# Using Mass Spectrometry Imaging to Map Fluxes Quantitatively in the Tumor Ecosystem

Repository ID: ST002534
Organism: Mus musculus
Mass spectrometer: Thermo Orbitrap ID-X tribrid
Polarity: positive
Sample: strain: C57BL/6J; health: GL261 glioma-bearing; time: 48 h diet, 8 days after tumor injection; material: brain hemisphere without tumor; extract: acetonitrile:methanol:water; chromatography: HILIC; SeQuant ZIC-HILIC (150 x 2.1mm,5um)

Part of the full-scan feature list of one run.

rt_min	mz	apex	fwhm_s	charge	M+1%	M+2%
9.74	131.118	7.6e3	43	-	-	-
9.74	123.100	6.5e3	25	-	-	-
9.74	113.107	4.4e3	50	-	-	-
9.77	146.980	4.9e4	58	-	-	-
9.77	306.082	1.3e4	10	-	-	-
9.77	109.076	4.8e3	21	-	-	-
9.77	456.909	2.5e3	25	-	-	-
9.81	352.928	4.4e4	31	-	-	-
9.81	212.092	4.2e4	8	-	-	-
9.81	189.157	2.1e4	8	-	-	-
9.81	121.086	9.8e3	17	-	-	-
9.81	236.934	8.0e3	53	-	-	-
9.81	374.910	5.6e3	12	-	-	-
9.81	194.117	3.0e3	99	-	-	-
9.81	220.932	2.9e3	31	-	-	-
9.84	80.049	1.8e4	14	-	-	-
9.84	253.965	1.2e4	235	-	-	-
9.84	329.100	1.0e4	10	-	-	-
9.84	83.060	9.2e3	35	-	-	-
9.84	145.134	9.1e3	10	-	-	-
9.84	332.110	8.6e3	12	-	-	-
9.84	87.044	8.6e3	17	-	-	-
9.84	304.066	7.4e3	10	-	-	-
9.84	84.081	6.5e3	19	-	-	-
9.84	95.060	6.0e3	25	-	-	-
9.84	103.075	5.8e3	43	-	-	-
9.84	325.087	4.4e3	8	-	-	-
9.84	102.055	3.0e3	27	-	-	-
9.84	551.884	3.0e3	14	-	-	-
9.84	202.228	2.7e3	23	-	-	-
9.87	322.077	2.4e4	12	1	24	-
9.87	130.159	1.3e4	21	-	-	-
9.87	330.104	1.3e4	12	-	-	-
9.87	331.107	1.0e4	10	-	-	-
9.87	327.094	9.8e3	10	-	-	-
9.87	328.097	9.5e3	12	-	-	-
9.87	326.090	8.7e3	12	-	-	-
9.87	333.114	6.2e3	8	-	-	-
9.87	880.827	6.1e3	10	-	-	-
9.87	344.059	5.6e3	10	-	-	-
9.87	78.009	3.3e3	50	-	-	-
9.87	129.102	2.7e3	35	-	-	-
9.90	79.041	1.7e4	19	-	-	-
9.90	158.154	7.2e3	10	-	-	-
9.90	116.071	5.8e3	14	-	-	-
9.90	528.887	2.6e3	19	-	-	-
9.93	93.040	1.1e4	21	-	-	-
9.93	130.086	9.6e3	19	-	-	-
9.93	145.134	9.4e3	12	-	-	-
9.93	184.073	8.0e3	12	-	-	-
9.93	100.076	6.2e3	19	-	-	-
9.93	116.143	5.5e3	23	-	-	-
9.93	103.131	2.7e3	92	-	-	-
9.97	123.964	9.2e3	14	-	-	-
9.97	203.139	3.8e3	52	-	-	-
9.97	99.055	3.7e3	19	-	-	-
10.00	81.045	5.3e4	21	-	-	-
10.00	203.086	1.3e4	197	-	-	-
10.03	114.091	7.7e3	12	-	-	-
10.03	199.987	4.1e3	12	-	-	-
10.07	89.060	6.2e3	23	-	-	-
10.07	413.988	3.2e3	14	-	-	-
10.07	398.875	2.8e3	17	-	-	-
10.10	238.024	3.6e3	14	-	-	-
10.10	91.054	3.5e3	86	-	-	-
10.10	87.063	3.4e3	10	-	-	-
10.10	279.980	3.2e3	12	-	-	-
10.10	106.086	2.6e3	25	-	-	-
10.13	123.100	5.9e3	27	-	-	-
10.13	199.180	5.1e3	121	-	-	-
10.13	103.956	5.1e3	27	-	-	-
10.13	112.076	2.6e3	29	-	-	-
10.13	155.070	2.6e3	10	-	-	-
10.16	132.077	4.4e4	10	-	-	-
10.16	141.051	5.4e3	8	-	-	-
10.16	97.991	3.7e3	109	-	-	-
10.19	87.044	7.9e3	14	-	-	-
10.19	110.071	7.7e3	28	-	-	-
10.19	214.927	5.6e3	27	-	-	-
10.19	184.073	5.2e3	12	-	-	-
10.19	204.089	2.5e3	10	-	-	-
10.23	91.029	4.7e4	59	-	-	-
10.23	123.964	1.1e4	25	-	-	-
10.23	90.073	9.6e3	16	-	-	-
10.23	89.070	6.3e3	16	-	-	-
10.23	89.060	6.3e3	18	-	-	-
10.23	166.086	6.2e3	14	-	-	-
10.23	95.060	5.7e3	14	-	-	-
10.23	87.063	5.5e3	12	-	-	-
10.23	152.070	4.6e3	8	-	-	-
10.23	123.080	4.5e3	16	-	-	-
10.23	96.044	4.3e3	29	-	-	-
10.23	142.086	2.5e3	37	-	-	-
10.26	178.975	1.2e4	27	-	-	-
10.26	88.067	9.9e3	14	-	-	-
10.26	114.091	7.9e3	14	-	-	-
10.29	156.077	1.5e4	25	-	-	-
10.29	86.060	8.7e3	23	-	-	-
10.29	158.154	7.2e3	27	-	-	-
10.29	139.123	5.4e3	23	-	-	-
